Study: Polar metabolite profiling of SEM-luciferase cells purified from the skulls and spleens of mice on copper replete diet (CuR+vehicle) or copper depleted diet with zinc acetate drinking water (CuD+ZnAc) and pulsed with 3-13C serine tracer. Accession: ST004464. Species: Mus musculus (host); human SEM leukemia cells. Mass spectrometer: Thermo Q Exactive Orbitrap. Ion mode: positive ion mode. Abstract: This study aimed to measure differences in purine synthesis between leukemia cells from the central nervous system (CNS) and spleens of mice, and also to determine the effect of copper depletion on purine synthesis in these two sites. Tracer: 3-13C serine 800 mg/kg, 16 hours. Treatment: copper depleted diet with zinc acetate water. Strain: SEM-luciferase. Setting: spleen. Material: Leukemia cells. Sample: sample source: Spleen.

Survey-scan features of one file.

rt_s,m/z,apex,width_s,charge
28,278.111,8.9e4,12,-
28,142.086,8.2e4,16,-
28,374.271,8.1e4,12,-
28,298.116,7.7e4,18,-
28,147.080,7.6e4,8,-
29,128.106,1.0e5,25,-
29,282.270,9.5e4,15,-
29,212.126,8.5e4,25,-
31,303.216,7.3e4,18,-
33,236.106,1.0e5,12,-
33,258.199,8.8e4,12,-
34,313.273,1.3e5,33,-
34,115.050,1.2e5,28,-
34,316.198,1.1e5,12,-
34,163.111,1.1e5,16,-
34,445.309,8.4e4,13,-
34,240.155,8.3e4,8,-
34,443.395,8.2e4,16,-
34,789.587,8.0e4,9,-
34,435.194,7.9e4,11,-
34,326.291,7.8e4,8,-
35,215.180,1.0e5,9,-
36,188.127,1.1e5,21,-
36,210.110,8.3e4,14,-
37,234.913,3.7e5,94,-
37,80.166,7.4e4,11,-
38,151.096,1.4e5,54,-
38,152.081,1.2e5,6,-
38,154.097,1.2e5,14,-
38,163.097,1.0e5,18,-
40,236.160,9.1e4,12,-
40,129.065,7.6e4,9,-
41,448.265,1.2e5,26,-
41,72.162,1.1e5,85,-
41,258.162,1.1e5,58,-
41,374.344,9.2e4,15,-
41,753.377,8.8e4,18,-
41,746.572,8.1e4,11,-
42,98.071,9.7e5,5,-
42,103.086,4.1e5,9,-
